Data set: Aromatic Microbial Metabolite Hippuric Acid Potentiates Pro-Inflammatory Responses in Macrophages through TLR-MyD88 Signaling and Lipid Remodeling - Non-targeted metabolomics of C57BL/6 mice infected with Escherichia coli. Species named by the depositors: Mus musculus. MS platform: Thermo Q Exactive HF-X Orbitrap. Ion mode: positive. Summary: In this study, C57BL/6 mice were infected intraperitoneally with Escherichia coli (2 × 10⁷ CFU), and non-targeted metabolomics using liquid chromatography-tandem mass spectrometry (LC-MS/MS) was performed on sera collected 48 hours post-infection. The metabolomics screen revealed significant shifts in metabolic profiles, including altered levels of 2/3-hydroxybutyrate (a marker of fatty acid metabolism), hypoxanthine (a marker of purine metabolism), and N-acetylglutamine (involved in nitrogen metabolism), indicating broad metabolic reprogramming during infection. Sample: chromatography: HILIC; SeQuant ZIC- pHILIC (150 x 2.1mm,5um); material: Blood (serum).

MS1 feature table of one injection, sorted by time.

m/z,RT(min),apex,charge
263.037,4.53,4.3e5,-
349.093,4.53,3.3e5,-
268.157,4.53,2.5e5,-
451.246,4.53,2.2e5,-
70.284,4.53,1.5e5,-
332.150,4.53,1.2e5,-
298.167,4.55,4.6e6,-
384.204,4.55,3.4e6,-
302.126,4.55,8.5e5,-
424.204,4.55,5.0e5,-
447.182,4.55,4.7e5,-
528.263,4.55,3.4e5,-
407.096,4.55,3.3e5,-
446.186,4.55,2.9e5,-
324.164,4.55,2.8e5,-
215.109,4.55,2.3e5,-
527.267,4.55,2.2e5,-
319.097,4.55,2.1e5,-
255.144,4.55,1.9e5,-
244.123,4.55,1.4e5,-
141.114,4.57,5.4e6,-
297.171,4.57,1.1e6,-
425.200,4.57,9.6e5,1
262.134,4.57,4.4e5,-
302.197,4.57,3.2e5,-
336.059,4.57,2.2e5,-
55.055,4.57,1.8e5,-
406.100,4.57,1.6e5,-
186.113,4.57,1.3e5,-
260.078,4.57,1.2e5,-
155.107,4.58,5.5e5,-
401.145,4.58,3.4e5,-
266.141,4.58,1.8e5,-
125.071,4.58,1.8e5,-
197.114,4.58,1.7e5,-
137.068,4.58,1.6e5,-
147.113,4.58,1.5e5,-
218.083,4.58,1.4e5,-
150.113,4.58,1.2e5,-
312.183,4.60,5.2e5,-
